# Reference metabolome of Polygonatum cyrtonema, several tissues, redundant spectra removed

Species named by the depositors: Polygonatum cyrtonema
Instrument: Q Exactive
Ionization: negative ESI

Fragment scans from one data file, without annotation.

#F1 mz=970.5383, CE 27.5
<mz_values>71.0126 72.0078 89.0231 100.0392 101.0232 113.0233 125.0233 161.0449 179.0552 183.1383 211.1334 212.1370 235.0817 277.2173 379.1243 397.1349 415.1464 591.2655 609.2759 657.3474 675.3600 869.4908</mz_values>
<intensity_values>20 37 9 100 9 5 5 4 4 6 89 5 4 43 13 34 7 13 10 5 5 5</intensity_values>

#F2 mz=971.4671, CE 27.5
<mz_values>74.0234 82.0286 84.0444 85.0395 112.0268 113.0347 113.0710 115.0865 127.0502 128.0343 141.0660 155.0815 170.0929 172.1079 185.0560 227.1398 251.1519 289.1339 767.3918 953.4576 954.4666 971.4666</mz_values>
<intensity_values>6 16 3 10 4 4 10 6 6 100 65 4 3 6 41 3 3 5 11 22 4 76</intensity_values>

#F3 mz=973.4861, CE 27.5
<mz_values>71.0126 72.9918 73.0281 83.0125 85.0282 87.0075 89.0232 95.0128 101.0233 113.0232 119.0338 125.0234 161.0447 165.0550 505.3399 667.3865 811.4383 812.4347 829.4431 830.4456 871.4549 973.4861</mz_values>
<intensity_values>53 7 10 10 20 8 26 5 45 24 12 9 9 7 6 11 21 5 63 8 10 100</intensity_values>

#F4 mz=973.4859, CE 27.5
<mz_values>71.0125 72.9916 73.0281 83.0127 85.0282 87.0074 89.0231 95.0126 99.0076 101.0233 111.0076 113.0233 119.0337 125.0235 161.0445 505.3396 667.3908 811.4350 829.4436 830.4490 871.4584 973.4862</mz_values>
<intensity_values>59 5 8 11 24 5 25 5 7 48 5 25 8 10 5 5 6 21 63 11 13 100</intensity_values>

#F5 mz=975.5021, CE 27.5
<mz_values>71.0126 72.9920 73.0282 83.0125 85.0283 89.0232 95.0129 99.0075 99.0441 101.0232 113.0234 119.0340 125.0234 489.3440 651.3962 669.4042 813.4498 814.4525 831.4598 832.4631 873.4676 975.5015</mz_values>
<intensity_values>52 5 5 7 16 36 5 3 5 45 24 13 12 4 6 5 26 5 76 14 15 100</intensity_values>

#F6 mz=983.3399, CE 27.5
<mz_values>71.0126 73.0283 83.0127 89.0232 99.0440 101.0233 113.0232 123.0440 125.0234 143.0342 151.0023 161.0451 227.0344 255.0298 256.0353 284.0326 285.0388 303.1449 405.1767 406.1805 577.1562 578.1594</mz_values>
<intensity_values>12 4 2 11 53 24 6 4 21 4 2 5 33 60 8 83 11 5 39 3 100 12</intensity_values>

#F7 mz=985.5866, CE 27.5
<mz_values>71.0489 97.0284 99.0440 115.0390 117.0334 117.0546 119.0492 143.0340 145.0286 161.0446 162.0482 163.0390 307.0822</mz_values>
<intensity_values>4 1 5 4 2 6 3 26 5 100 3 4 14</intensity_values>

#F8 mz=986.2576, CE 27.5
<mz_values>73.0282 97.0283 111.0077 119.0492 120.0524 143.0341 163.0392 164.0426 169.0134 187.0241 227.0347 229.0506 255.0298 257.0459 284.0322 285.0404 286.0437 351.0732 634.1777 635.1815</mz_values>
<intensity_values>4 5 11 60 2 12 100 4 19 2 2 2 3 1 2 18 1 1 20 3</intensity_values>

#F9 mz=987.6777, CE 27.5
<mz_values>71.0125 101.0231 183.1383 195.1384 213.1490 214.1523 235.0818 253.0926 277.2171 278.2206 473.3636</mz_values>
<intensity_values>1 1 5 8 49 2 1 11 100 8 3</intensity_values>

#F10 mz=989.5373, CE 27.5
<mz_values>78.9578 96.9685 96.9983 152.9949 171.0054 227.0316 245.0430 253.2174 254.2196 255.2326 279.2329 280.2365 319.9847 393.3844 481.2570 482.2616 483.2721 507.2728 508.2764 555.2867 955.9861 982.6921</mz_values>
<intensity_values>30 4 1 45 9 4 38 18 1 4 100 8 1 1 73 8 3 91 10 2 1 1</intensity_values>

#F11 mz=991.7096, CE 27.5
<mz_values>101.0234 183.1384 195.1384 213.1491 214.1526 253.0927 279.2330 280.2365 475.3792</mz_values>
<intensity_values>1 5 7 40 2 8 100 7 3</intensity_values>

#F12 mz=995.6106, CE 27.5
<mz_values>78.9578 96.9686 140.0108 152.9949 171.0056 196.0374 214.0479 279.2328 280.2363 476.2782 477.2818</mz_values>
<intensity_values>41 1 6 6 4 10 2 97 7 100 10</intensity_values>

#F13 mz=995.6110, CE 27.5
<mz_values>78.9578 140.0109 152.9951 171.0054 196.0374 214.0480 279.2329 280.2363 476.2783 477.2817</mz_values>
<intensity_values>11 2 2 1 1 3 100 9 53 6</intensity_values>

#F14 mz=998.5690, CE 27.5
<mz_values>70.0872 113.0647 141.1678 398.0669 514.7004 771.9728 936.1354</mz_values>
<intensity_values>100 55 51 58 57 64 63</intensity_values>
